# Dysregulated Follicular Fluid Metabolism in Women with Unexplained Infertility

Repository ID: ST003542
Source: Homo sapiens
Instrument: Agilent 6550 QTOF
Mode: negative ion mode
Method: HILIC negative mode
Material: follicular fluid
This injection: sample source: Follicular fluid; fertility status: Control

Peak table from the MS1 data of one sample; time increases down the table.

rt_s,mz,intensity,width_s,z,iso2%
941,354.1410,5.2e2,18,-,-
941,397.1641,4.4e2,26,-,-
941,317.0259,3.9e2,12,-,-
941,234.9839,3.8e2,11,-,-
942,144.8662,4.9e2,26,-,-
942,333.0993,4.4e2,16,-,-
942,404.1356,4.2e2,24,-,-
942,144.0274,3.4e2,10,-,-
942,544.2057,2.7e2,12,-,-
943,529.2403,1.3e3,170,-,-
943,128.0076,1.1e3,32,-,-
943,350.1157,9.7e2,201,-,-
943,254.0195,6.0e2,11,-,-
943,126.0241,4.2e2,9,-,-
943,424.0885,4.1e2,6,-,-
943,817.1287,3.7e2,22,-,-
944,371.0997,7.9e2,50,-,-
944,289.0646,6.5e2,21,-,-
944,190.9953,6.4e2,10,-,-
944,481.2206,5.9e2,223,-,-
944,237.0563,5.1e2,57,-,-
944,192.0555,5.0e2,20,-,-
944,547.0692,4.5e2,61,-,-
944,475.1695,4.5e2,9,-,-
944,132.8962,3.7e2,13,-,-
944,110.0213,3.4e2,14,-,-
945,431.1162,6.4e2,9,-,-
945,255.0139,5.3e2,16,-,-
945,367.0571,4.3e2,24,-,-
945,236.0747,3.8e2,11,-,-
945,266.1435,2.9e2,13,-,-
949,251.0348,9.9e2,21,-,-
949,112.0085,7.1e2,30,-,-
949,174.0479,6.8e2,21,-,-
949,277.0480,6.5e2,72,-,-
949,442.0910,5.6e2,11,-,-
949,263.1004,4.0e2,44,-,-
949,342.0177,3.3e2,18,-,-
950,203.0515,8.8e2,98,-,-
950,187.0687,6.5e2,16,-,-
950,279.0373,5.9e2,13,-,-
950,354.1378,5.6e2,5,-,-
950,412.1047,3.6e2,22,-,-
951,170.8291,1.2e3,165,-,-
951,330.0734,6.5e2,24,-,-
951,375.0921,5.6e2,9,-,-
951,267.0680,5.5e2,13,-,-
951,311.1601,5.2e2,14,-,-
951,525.2461,3.7e2,35,-,-
951,485.1734,3.6e2,12,-,-
951,221.8995,2.9e2,11,-,-
951,100.0737,2.9e2,11,-,-
952,378.0875,4.2e2,4,-,-
952,245.0368,4.2e2,18,-,-
953,205.0287,8.2e2,14,-,-
953,455.2056,4.7e2,77,-,-
953,157.8590,4.1e2,16,-,-
953,125.8965,4.0e2,14,-,-
954,168.8315,1.0e3,85,-,-
954,176.8317,1.0e3,160,-,-
954,309.0392,5.3e2,21,-,-
954,236.1000,4.7e2,29,-,-
954,343.1032,3.4e2,24,-,-
954,436.5659,3.3e2,21,-,-
954,211.0613,3.2e2,12,-,-
955,132.9938,7.8e2,31,-,-
955,381.0959,4.9e2,48,-,-
955,147.0250,4.6e2,47,-,-
955,437.1943,4.5e2,36,-,-
955,473.1641,4.2e2,15,-,-
955,220.1429,4.2e2,14,-,-
955,154.8660,3.7e2,15,-,-
956,265.0879,9.5e2,114,-,-
956,391.0894,8.4e2,37,-,-
956,371.0962,7.5e2,16,-,-
956,292.0977,5.7e2,38,-,-
956,427.2099,2.7e2,14,-,-
960,354.1423,5.9e2,12,-,-
960,369.0948,5.4e2,26,-,-
960,221.0622,5.2e2,21,-,-
960,516.5588,4.8e2,54,-,-
960,328.0119,4.7e2,78,-,-
960,412.1093,4.5e2,33,-,-
961,350.1152,6.4e2,44,-,-
961,278.0658,5.3e2,12,-,-
961,270.9349,4.4e2,81,-,-
961,432.1304,4.1e2,40,-,-
962,254.0375,8.0e2,14,-,-
962,361.0880,5.4e2,11,-,-
962,268.0785,4.7e2,55,-,-
962,429.0719,4.2e2,9,-,-
962,343.0646,3.8e2,15,-,-
962,574.2745,3.7e2,12,-,-
963,129.0360,6.2e2,12,-,-
963,299.9470,5.3e2,44,-,-
963,109.0266,4.7e2,16,-,-
963,731.0194,3.5e2,18,-,-
964,187.0637,6.1e2,22,-,-
964,316.0529,5.5e2,11,-,-
964,151.0184,5.1e2,11,-,-
964,424.0851,5.0e2,44,-,-
964,234.9839,4.3e2,13,-,-
964,334.1339,3.9e2,15,-,-
964,166.0463,3.4e2,22,-,-
964,305.1125,3.3e2,15,-,-
965,329.0844,1.3e3,72,-,-
965,573.2646,1.2e3,114,-,-
965,445.0620,6.1e2,38,-,-
965,485.1766,4.6e2,14,-,-
965,405.0980,3.8e2,23,-,-
965,110.0205,3.5e2,13,-,-
965,333.0656,3.5e2,12,-,-
966,386.1431,3.8e2,19,-,-
967,236.9103,6.3e2,35,-,-
967,314.1396,4.8e2,13,-,-
967,349.0746,3.7e2,24,-,-
967,352.1051,3.7e2,9,-,-
967,352.0249,2.9e2,15,-,-
968,133.0098,1.5e3,169,-,-
968,190.0574,5.2e2,25,-,-
968,277.0448,4.6e2,9,-,-
968,401.0727,3.7e2,25,-,-
968,405.0907,3.4e2,13,-,-
971,126.0162,4.4e2,11,-,-
971,233.9991,4.0e2,19,-,-
971,123.8980,3.4e2,8,-,-
973,273.0313,7.1e2,64,-,-
973,229.1122,5.0e2,18,-,-
973,378.0860,4.9e2,11,-,-
973,574.2730,4.7e2,19,-,-
973,196.0498,4.0e2,9,-,-
973,525.2456,3.9e2,21,-,-
974,129.0161,7.3e2,15,-,-
974,159.0067,6.5e2,23,-,-
974,365.0431,4.9e2,44,-,-
974,207.0279,3.0e2,11,-,-
975,152.9831,5.1e2,41,-,-
975,245.0365,4.7e2,11,-,-
975,530.2449,4.7e2,37,-,-
975,433.0637,3.7e2,4,-,-
975,187.0207,2.9e2,21,-,-
975,485.2182,2.7e2,19,-,-
976,250.0698,6.0e2,29,-,-
976,196.9905,4.0e2,8,-,-
976,332.0641,3.8e2,15,-,-
976,515.0513,3.2e2,10,-,-
977,153.0158,6.2e2,15,-,-
977,255.0109,5.3e2,32,-,-
977,145.0474,3.3e2,7,-,-
977,326.0862,2.9e2,32,-,-
978,279.0658,9.8e2,89,-,-
978,265.0520,7.9e2,103,-,-
978,354.1399,5.4e2,23,-,-
978,369.0048,3.7e2,17,-,-
979,419.1182,6.4e2,61,-,-
979,192.9586,5.8e2,12,-,-
979,310.0899,5.3e2,43,-,-
979,501.1695,4.9e2,115,-,-
979,270.9346,4.6e2,14,-,-
979,298.0304,4.4e2,14,-,-
979,259.9157,4.3e2,11,-,-
979,341.1010,2.9e2,11,-,-
982,390.1163,7.0e2,17,-,-
982,237.0567,5.0e2,21,-,-
985,193.0315,9.9e2,38,-,-
985,179.0515,4.6e2,10,-,-
985,201.8292,4.2e2,7,-,-
985,547.0734,3.8e2,7,-,-
985,138.8562,3.4e2,18,-,-
986,218.0621,6.8e2,135,-,-
986,232.9201,6.5e2,77,-,-
986,111.0422,4.5e2,11,-,-
986,339.1168,3.4e2,17,-,-
987,193.0502,1.2e3,11,-,-
987,236.0976,6.2e2,12,-,-
987,159.0089,5.3e2,19,-,-
987,237.0864,5.0e2,32,-,-
987,126.0193,4.5e2,9,-,-
987,164.9227,3.8e2,11,-,-
987,263.0504,3.3e2,17,-,-
988,137.0305,1.2e3,33,-,-
988,191.0151,7.2e2,29,-,-
988,558.1914,6.3e2,61,-,-
988,442.0961,6.0e2,32,-,-
988,112.0092,5.0e2,29,-,-
988,257.9198,4.4e2,11,-,-
989,430.1349,8.9e2,13,-,-
989,635.0483,7.4e2,31,-,-
989,217.1029,6.7e2,40,-,-
990,250.0689,7.7e2,27,-,-
990,401.1238,4.6e2,28,-,-
992,275.0466,9.2e2,54,-,-
992,234.9836,5.3e2,9,-,-
996,783.3766,1.5e3,12,1,50
996,506.2821,9.9e2,10,-,-
996,190.9949,8.7e2,77,-,-
996,157.8588,6.0e2,18,-,-
996,861.0249,4.5e2,10,-,-
996,502.1988,4.3e2,10,-,-
996,146.8623,4.2e2,12,-,-
